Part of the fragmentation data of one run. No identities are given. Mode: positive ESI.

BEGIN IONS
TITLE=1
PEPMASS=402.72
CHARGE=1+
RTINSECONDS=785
353.62 73
322.57 19
321.56 100
307.57 43
303.53 51
293.54 17
275.51 23
109.21 21
95.18 28
81.15 21
END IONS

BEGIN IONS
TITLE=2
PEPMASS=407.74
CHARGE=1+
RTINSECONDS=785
407.74 6
407.68 100
239.39 10
216.35 12
215.34 12
195.32 17
133.22 27
89.15 51
85.19 9
71.16 12
END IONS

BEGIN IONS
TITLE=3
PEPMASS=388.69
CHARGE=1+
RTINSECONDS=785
339.59 32
326.56 12
325.56 66
308.54 18
307.53 100
289.50 29
279.51 22
215.34 10
95.18 12
81.15 8
END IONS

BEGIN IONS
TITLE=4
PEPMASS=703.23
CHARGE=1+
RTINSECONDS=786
703.23 45
504.81 21
503.81 70
221.36 8
177.29 29
134.22 5
133.22 93
130.22 8
89.15 100
87.13 9
END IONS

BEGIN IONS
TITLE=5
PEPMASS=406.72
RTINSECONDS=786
277.44 7
245.38 45
216.35 9
215.34 100
201.31 7
189.30 8
133.22 11
89.15 22
83.17 7
71.16 7
END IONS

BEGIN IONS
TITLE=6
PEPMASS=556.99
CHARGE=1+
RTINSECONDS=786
556.99 26
539.95 12
372.60 26
371.60 91
327.53 8
177.29 24
134.22 6
133.22 85
89.15 100
87.13 6
END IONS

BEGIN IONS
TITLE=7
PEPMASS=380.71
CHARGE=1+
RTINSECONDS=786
364.67 17
363.67 90
195.32 53
177.29 11
151.25 7
133.22 45
130.22 9
89.15 100
85.19 17
71.16 26
END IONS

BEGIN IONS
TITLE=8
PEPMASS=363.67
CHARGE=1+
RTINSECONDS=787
363.67 15
195.32 32
177.29 7
151.25 8
133.22 36
107.18 4
89.15 100
85.19 15
71.16 23
69.14 3
END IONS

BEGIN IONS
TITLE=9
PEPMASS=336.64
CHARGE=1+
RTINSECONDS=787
320.61 8
319.60 47
257.50 4
151.25 88
133.22 32
130.22 10
107.18 5
89.15 100
85.19 19
71.16 29
END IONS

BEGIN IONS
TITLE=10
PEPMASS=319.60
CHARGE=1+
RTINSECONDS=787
319.60 3
151.25 43
133.22 21
130.22 2
107.18 4
90.15 2
89.15 100
85.19 18
71.16 32
END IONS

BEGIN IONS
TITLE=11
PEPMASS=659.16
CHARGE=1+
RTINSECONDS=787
659.16 47
460.74 19
459.74 83
415.67 5
221.36 7
177.29 29
134.22 5
133.22 90
89.15 100
87.13 6
END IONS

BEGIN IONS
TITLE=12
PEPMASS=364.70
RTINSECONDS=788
364.68 15
196.32 15
195.32 19
185.34 79
151.25 41
133.22 31
90.15 23
89.15 100
85.19 14
71.16 27
END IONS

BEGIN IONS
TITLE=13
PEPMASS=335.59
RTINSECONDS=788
319.60 58
303.53 5
257.50 4
151.25 93
133.22 27
107.18 5
97.20 3
89.15 100
85.19 17
71.16 33
END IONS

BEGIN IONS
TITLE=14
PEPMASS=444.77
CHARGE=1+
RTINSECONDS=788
444.76 24
395.67 26
377.64 75
345.58 100
335.59 21
317.56 25
303.53 27
173.54 23
134.20 20
109.21 22
END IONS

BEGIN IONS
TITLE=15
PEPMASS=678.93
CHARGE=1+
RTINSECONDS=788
589.76 11
482.84 14
481.83 50
387.49 17
313.58 16
311.57 29
245.38 12
243.36 12
149.17 100
123.20 9
END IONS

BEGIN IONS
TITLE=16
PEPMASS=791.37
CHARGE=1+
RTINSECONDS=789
791.37 88
592.95 36
591.94 76
221.36 10
177.29 38
173.55 18
133.22 100
130.21 12
89.15 85
87.13 12
END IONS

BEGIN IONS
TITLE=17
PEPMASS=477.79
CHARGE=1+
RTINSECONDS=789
477.83 19
477.79 100
477.76 7
429.69 6
327.58 8
293.54 6
173.54 11
109.21 7
95.18 9
81.15 5
END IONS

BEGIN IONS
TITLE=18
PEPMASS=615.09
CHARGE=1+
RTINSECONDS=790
615.09 39
416.67 21
415.67 100
221.36 7
177.29 31
134.22 5
133.22 89
130.22 9
89.15 95
87.13 5
END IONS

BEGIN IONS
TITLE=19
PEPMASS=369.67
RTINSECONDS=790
369.79 100
369.75 13
369.66 7
369.63 15
337.61 7
324.65 12
319.58 18
135.25 7
109.21 12
95.18 9
END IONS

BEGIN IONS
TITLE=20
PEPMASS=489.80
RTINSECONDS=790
489.84 52
489.80 100
440.75 25
408.69 44
313.55 50
215.34 72
121.22 26
109.21 37
95.18 29
81.15 26
END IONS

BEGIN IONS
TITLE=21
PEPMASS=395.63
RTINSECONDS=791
395.67 47
395.63 17
378.71 34
196.32 57
195.32 100
133.22 32
109.21 24
95.18 26
89.15 69
69.14 18
END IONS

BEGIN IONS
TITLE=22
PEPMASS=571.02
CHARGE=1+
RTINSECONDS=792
571.02 27
372.60 23
371.60 100
327.53 6
283.46 5
221.36 5
177.29 25
133.22 75
130.22 7
89.15 80
END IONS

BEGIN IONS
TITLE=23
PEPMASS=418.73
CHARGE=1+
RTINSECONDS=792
387.66 59
245.42 75
231.39 58
217.36 58
203.33 100
185.30 23
149.28 31
139.25 28
125.22 44
97.20 26
END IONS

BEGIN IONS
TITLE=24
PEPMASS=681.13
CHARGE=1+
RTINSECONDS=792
484.85 34
483.85 91
314.59 22
313.58 100
246.39 10
245.38 74
227.35 65
189.30 19
171.27 14
125.22 13
END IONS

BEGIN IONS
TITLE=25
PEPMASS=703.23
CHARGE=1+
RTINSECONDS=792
703.23 49
504.81 23
503.81 73
221.36 6
177.29 33
134.22 6
133.22 96
130.22 8
89.15 100
87.13 11
END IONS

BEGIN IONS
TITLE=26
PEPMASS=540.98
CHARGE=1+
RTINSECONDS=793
540.98 16
540.87 8
328.53 24
327.53 100
177.29 23
173.54 23
134.22 7
133.22 95
109.21 9
89.15 98
END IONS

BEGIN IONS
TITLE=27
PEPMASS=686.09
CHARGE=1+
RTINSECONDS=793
498.81 100
497.80 32
430.60 19
429.60 19
173.54 24
146.85 21
133.23 25
123.20 23
109.21 22
89.15 30
END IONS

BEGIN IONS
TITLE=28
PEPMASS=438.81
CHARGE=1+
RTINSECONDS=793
421.77 9
240.39 7
239.39 100
195.32 4
177.29 8
151.25 5
133.22 43
130.22 5
89.15 51
71.16 3
END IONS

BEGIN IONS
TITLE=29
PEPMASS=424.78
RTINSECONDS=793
424.70 19
424.42 6
407.74 14
240.39 9
239.39 100
195.32 9
177.29 7
151.25 6
133.22 52
89.15 65
END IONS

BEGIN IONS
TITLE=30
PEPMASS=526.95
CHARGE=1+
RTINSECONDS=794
526.95 15
328.53 18
327.53 100
283.46 4
239.39 4
177.29 19
134.22 5
133.22 66
130.22 6
89.15 64
END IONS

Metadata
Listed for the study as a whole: Synechococcus, environmental samples
Mass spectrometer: Orbitrap ID-X
Extract: PPL solid-phase extraction
Method: Orbitrap ID-X, positive mode, MS2
Study: DOM Interlab-LCMS 2021 - lab13
